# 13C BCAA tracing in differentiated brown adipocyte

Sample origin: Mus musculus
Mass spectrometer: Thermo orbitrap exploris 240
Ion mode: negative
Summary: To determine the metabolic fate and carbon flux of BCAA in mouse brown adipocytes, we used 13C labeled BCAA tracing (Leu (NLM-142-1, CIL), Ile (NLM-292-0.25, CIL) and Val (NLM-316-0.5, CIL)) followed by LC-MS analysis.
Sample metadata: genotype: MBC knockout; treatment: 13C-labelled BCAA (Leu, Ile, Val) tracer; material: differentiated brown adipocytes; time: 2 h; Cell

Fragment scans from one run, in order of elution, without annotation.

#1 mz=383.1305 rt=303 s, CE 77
strong (25-100%): 61.9884.

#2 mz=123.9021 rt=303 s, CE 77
strong (25-100%): 123.9022. weak (0-5%): 61.9884, 41.9986, 94.0299, 79.9575, 57.9577, 68.0108, 71.8857.

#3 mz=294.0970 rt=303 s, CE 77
strong (25-100%): 136.1076, 294.0970. medium (5-25%): 59.0139, 135.1043. weak (0-5%): 252.0861.

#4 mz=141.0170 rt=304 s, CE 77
strong (25-100%): 59.0139.

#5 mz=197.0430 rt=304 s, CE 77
strong (25-100%): 61.9884. medium (5-25%): 178.9840.

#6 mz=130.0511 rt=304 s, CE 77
strong (25-100%): 86.0248. medium (5-25%): 130.0512.

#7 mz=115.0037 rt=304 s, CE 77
strong (25-100%): 71.0139, 115.0039. medium (5-25%): 41.0033, 44.9982, 43.0189, 71.0504. weak (0-5%): 87.0089.

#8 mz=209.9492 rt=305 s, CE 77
strong (25-100%): 61.9884, 209.9492.

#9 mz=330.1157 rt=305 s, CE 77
strong (25-100%): 61.9884.

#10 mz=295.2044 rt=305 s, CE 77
strong (25-100%): 136.1076. medium (5-25%): 295.2045, 61.9885.

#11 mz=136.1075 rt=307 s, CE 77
strong (25-100%): 136.1076.

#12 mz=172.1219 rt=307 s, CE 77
strong (25-100%): 172.1220, 154.0893, 73.0154, 154.9476. medium (5-25%): 76.9700, 61.9884, 134.0474.

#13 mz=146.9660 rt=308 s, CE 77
strong (25-100%): 61.9884.

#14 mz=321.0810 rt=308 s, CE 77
strong (25-100%): 304.0668, 226.0892, 71.0139, 76.9701. medium (5-25%): 260.0597, 232.0456, 172.0787, 240.0855, 188.0385, 138.0174, 94.9807, 189.0396. weak (0-5%): 286.0558, 61.9885.

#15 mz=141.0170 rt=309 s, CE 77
strong (25-100%): 59.0139.

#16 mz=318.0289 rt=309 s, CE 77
strong (25-100%): 116.9286, 99.9258, 115.9208, 318.0287. medium (5-25%): 251.9971, 282.0075. weak (0-5%): 238.0177, 226.0892, 198.9577.

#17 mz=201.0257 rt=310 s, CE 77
strong (25-100%): 59.0139. medium (5-25%): 201.0255, 157.0357.

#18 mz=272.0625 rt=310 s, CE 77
strong (25-100%): 61.9884.

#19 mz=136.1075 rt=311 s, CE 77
strong (25-100%): 136.1076. weak (0-5%): 66.0099, 108.0455.

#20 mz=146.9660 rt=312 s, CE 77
strong (25-100%): 61.9884.

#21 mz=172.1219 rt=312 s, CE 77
strong (25-100%): 154.0893, 172.1221, 154.9474, 73.0155. medium (5-25%): 61.9884, 76.9702. weak (0-5%): 61.0667, 114.0348, 83.0061, 105.8776.

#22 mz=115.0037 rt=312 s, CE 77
strong (25-100%): 71.0139, 115.0039. medium (5-25%): 44.9982, 71.0504, 41.0034, 59.0140, 43.0190, 87.0090, 68.9960. weak (0-5%): 43.9558.

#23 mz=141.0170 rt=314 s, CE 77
strong (25-100%): 59.0139.

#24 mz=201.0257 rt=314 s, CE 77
strong (25-100%): 59.0139. medium (5-25%): 201.0257, 157.0357. weak (0-5%): 61.9884.

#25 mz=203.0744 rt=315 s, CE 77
strong (25-100%): 59.0139. medium (5-25%): 140.1386, 184.2826, 78.0186, 135.6788, 71.2566, 49.5772, 121.5614, 122.4171, 64.3821, 46.5466.

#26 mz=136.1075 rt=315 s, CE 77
strong (25-100%): 136.1076.

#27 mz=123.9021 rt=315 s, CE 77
strong (25-100%): 123.9022. weak (0-5%): 61.9884, 94.0301, 41.9986, 79.9574, 119.0932, 46.0644, 61.0252.

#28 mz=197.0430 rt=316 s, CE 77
strong (25-100%): 61.9884. medium (5-25%): 178.9836.

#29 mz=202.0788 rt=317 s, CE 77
strong (25-100%): 59.0139. medium (5-25%): 61.9884, 174.9929. weak (0-5%): 159.0331.

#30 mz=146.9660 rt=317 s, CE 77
strong (25-100%): 61.9884.

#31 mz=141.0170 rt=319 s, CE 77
strong (25-100%): 59.0139.

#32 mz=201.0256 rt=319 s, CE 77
strong (25-100%): 59.0139. medium (5-25%): 201.0257, 157.0358.

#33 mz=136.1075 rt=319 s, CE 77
strong (25-100%): 136.1076. weak (0-5%): 66.0098.

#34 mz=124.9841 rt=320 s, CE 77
strong (25-100%): 61.9884.

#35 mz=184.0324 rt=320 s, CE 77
strong (25-100%): 61.9884.

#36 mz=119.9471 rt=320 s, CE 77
strong (25-100%): 61.9884. medium (5-25%): 119.9473.

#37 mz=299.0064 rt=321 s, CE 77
strong (25-100%): 217.0031, 59.0139, 174.9924. medium (5-25%): 61.9885. weak (0-5%): 201.0258.

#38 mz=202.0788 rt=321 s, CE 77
strong (25-100%): 59.0139. medium (5-25%): 61.9884, 159.0336, 174.9927.

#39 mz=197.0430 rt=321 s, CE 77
strong (25-100%): 61.9884. medium (5-25%): 178.9836.

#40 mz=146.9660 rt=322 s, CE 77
strong (25-100%): 61.9884. medium (5-25%): 46.9961.

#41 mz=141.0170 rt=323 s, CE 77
strong (25-100%): 59.0139.

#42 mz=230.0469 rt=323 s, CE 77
strong (25-100%): 148.0439. medium (5-25%): 100.0406. weak (0-5%): 59.0140.

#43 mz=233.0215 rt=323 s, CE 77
strong (25-100%): 61.9884. medium (5-25%): 97.0659.

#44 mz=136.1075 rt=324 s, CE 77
strong (25-100%): 136.1076. weak (0-5%): 66.0099, 108.0456.

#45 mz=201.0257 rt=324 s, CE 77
strong (25-100%): 59.0139. medium (5-25%): 201.0256, 157.0358.

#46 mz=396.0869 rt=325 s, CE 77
strong (25-100%): 61.9884.

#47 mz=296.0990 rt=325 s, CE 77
strong (25-100%): 61.9884, 211.0017, 78.9591. medium (5-25%): 180.9650, 110.8465.

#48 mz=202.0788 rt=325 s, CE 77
strong (25-100%): 59.0139. medium (5-25%): 61.9884, 159.0332.

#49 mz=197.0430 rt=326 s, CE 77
strong (25-100%): 61.9884. medium (5-25%): 178.9833, 76.9701.

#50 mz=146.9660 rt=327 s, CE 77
strong (25-100%): 61.9884.

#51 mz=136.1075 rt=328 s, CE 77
strong (25-100%): 136.1076. weak (0-5%): 66.0098, 108.0455, 109.9420.

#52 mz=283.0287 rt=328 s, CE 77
strong (25-100%): 59.0139, 201.0256, 61.9883. medium (5-25%): 157.0357.

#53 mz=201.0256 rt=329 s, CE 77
strong (25-100%): 59.0138. medium (5-25%): 201.0255, 157.0357.

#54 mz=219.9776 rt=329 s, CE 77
strong (25-100%): 61.9883.

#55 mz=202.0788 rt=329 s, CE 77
strong (25-100%): 59.0139. medium (5-25%): 61.9884, 159.0336, 174.9928, 121.0888.

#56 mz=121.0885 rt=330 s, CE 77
strong (25-100%): 121.0886. weak (0-5%): 61.9884, 93.0347, 97.0007.

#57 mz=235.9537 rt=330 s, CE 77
strong (25-100%): 59.0139, 61.9884, 121.0408. medium (5-25%): 179.1192, 208.9507. weak (0-5%): 122.0253.

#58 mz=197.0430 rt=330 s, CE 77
strong (25-100%): 61.9884. medium (5-25%): 178.9838, 76.9702.

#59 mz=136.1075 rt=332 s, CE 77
strong (25-100%): 136.1076. weak (0-5%): 66.0098, 108.0456, 109.9422.

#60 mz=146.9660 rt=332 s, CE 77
strong (25-100%): 61.9884.
